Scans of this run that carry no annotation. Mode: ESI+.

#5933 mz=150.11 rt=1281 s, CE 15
strong (>30%): 56.62 56.91 66.05 71.27 72.42 74.89 78.41 81.03 81.65 82.69 87.11 88.97 96.48 101.02 111.98 116.97 125.94 145.64

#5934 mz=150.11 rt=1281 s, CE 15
strong (>30%): 121.94
medium (5-30%): 69.78 70.07 93.73 94.52 123.08

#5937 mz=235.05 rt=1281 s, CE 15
strong (>30%): 138.95 194.97
medium (5-30%): 87.47 99.98 114.01 120.94 122.95 124.98 134.98 136.97 156.15 156.96 159.04 172.03 195.97 217.05 235.05 235.06

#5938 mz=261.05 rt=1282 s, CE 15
strong (>30%): 80.20 137.05 138.95 148.97 196.11 227.08 246.09
medium (5-30%): 77.04 98.41 118.96 143.08 156.96 162.05 162.12 182.99 190.98 202.13 205.03

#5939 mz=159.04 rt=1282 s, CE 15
strong (>30%): 78.99 111.02 113.00 114.01 117.00 118.00 121.80 159.05

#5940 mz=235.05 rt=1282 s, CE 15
strong (>30%): 118.08 124.01 134.95 136.97 138.95 155.77 156.96 191.12 235.05
medium (5-30%): 119.01 122.06 122.96 142.03 150.10 152.12 153.10 197.92 208.10

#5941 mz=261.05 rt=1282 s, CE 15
strong (>30%): 81.25
medium (5-30%): 81.07 120.08 131.01 131.08 134.95 136.97 138.95 146.99 158.98 162.98 164.96 167.13 168.13 190.97 204.08 219.01 220.01

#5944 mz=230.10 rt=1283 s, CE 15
strong (>30%): 54.00 67.71 74.62 75.17 76.75 93.76 96.09 101.08 117.00 120.35 124.02 167.96 178.13 190.99 209.74 211.85 225.69 227.81

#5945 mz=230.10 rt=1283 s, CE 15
strong (>30%): 78.98 92.26 113.00 117.00 121.01 129.04 131.01 137.01 137.02 157.08 159.04 161.54 187.07 211.31
medium (5-30%): 111.20 131.05 135.00 160.08

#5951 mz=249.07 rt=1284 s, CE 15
strong (>30%): 56.20 67.04 68.46 74.42 75.57 96.79 100.16 137.12 144.04 150.96 151.15 154.93 163.95 183.15 193.25 195.79 199.20 249.07

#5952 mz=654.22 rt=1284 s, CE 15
strong (>30%): 59.22 159.04
medium (5-30%): 177.05 261.05 335.09 339.93 348.93 411.30 495.31 544.03 564.01 570.82 581.70 592.86 593.55 599.77 619.85 651.65

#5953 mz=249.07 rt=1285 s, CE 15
strong (>30%): 125.35
medium (5-30%): 95.15 129.56 181.41 189.02 196.96 200.03 234.20

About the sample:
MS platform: Waters SYNAPT G2-S
